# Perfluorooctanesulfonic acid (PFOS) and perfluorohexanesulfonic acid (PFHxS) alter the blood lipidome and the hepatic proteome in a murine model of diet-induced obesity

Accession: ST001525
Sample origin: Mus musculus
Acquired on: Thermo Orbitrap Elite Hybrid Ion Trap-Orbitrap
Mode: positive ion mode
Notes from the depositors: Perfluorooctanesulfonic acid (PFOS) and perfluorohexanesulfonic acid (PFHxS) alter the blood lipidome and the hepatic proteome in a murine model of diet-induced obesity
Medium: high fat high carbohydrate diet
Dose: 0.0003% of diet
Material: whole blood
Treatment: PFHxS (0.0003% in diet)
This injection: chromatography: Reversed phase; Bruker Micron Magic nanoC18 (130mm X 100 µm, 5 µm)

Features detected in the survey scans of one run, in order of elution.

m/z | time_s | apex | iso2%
355.381 | 2463 | 1.4e3 | -
836.236 | 2463 | 1.4e3 | -
463.948 | 2463 | 1.4e3 | -
802.161 | 2463 | 1.3e3 | -
457.118 | 2463 | 1.3e3 | -
354.598 | 2463 | 1.2e3 | -
787.125 | 2463 | 1.2e3 | -
354.605 | 2467 | 1.1e3 | -
355.420 | 2469 | 8.5e2 | -
360.062 | 2480 | 1.4e4 | -
765.155 | 2480 | 1.3e4 | 37
850.249 | 2480 | 1.2e4 | -
760.584 | 2480 | 1.2e4 | -
832.239 | 2480 | 1.1e4 | -
565.565 | 2480 | 1.1e4 | -
639.627 | 2480 | 1.1e4 | -
833.239 | 2480 | 1.0e4 | 32
998.287 | 2480 | 1.0e4 | -
369.351 | 2480 | 8.7e3 | -
1072.306 | 2480 | 8.6e3 | 76
746.604 | 2480 | 8.6e3 | -
707.167 | 2480 | 8.2e3 | 44
507.101 | 2480 | 8.0e3 | -
806.568 | 2480 | 8.0e3 | -
782.567 | 2480 | 7.5e3 | -
856.206 | 2480 | 7.5e3 | 35
1147.325 | 2480 | 7.3e3 | 62
786.599 | 2480 | 7.1e3 | -
924.268 | 2480 | 6.6e3 | -
697.058 | 2480 | 6.4e3 | 37
493.049 | 2480 | 6.3e3 | -
781.186 | 2480 | 6.2e3 | 37
1146.324 | 2480 | 6.1e3 | -
801.180 | 2480 | 6.1e3 | -
443.334 | 2480 | 5.3e3 | -
536.966 | 2480 | 5.3e3 | -
776.230 | 2480 | 5.3e3 | -
784.584 | 2480 | 5.0e3 | -
545.078 | 2480 | 5.0e3 | -
1221.344 | 2480 | 4.4e3 | -
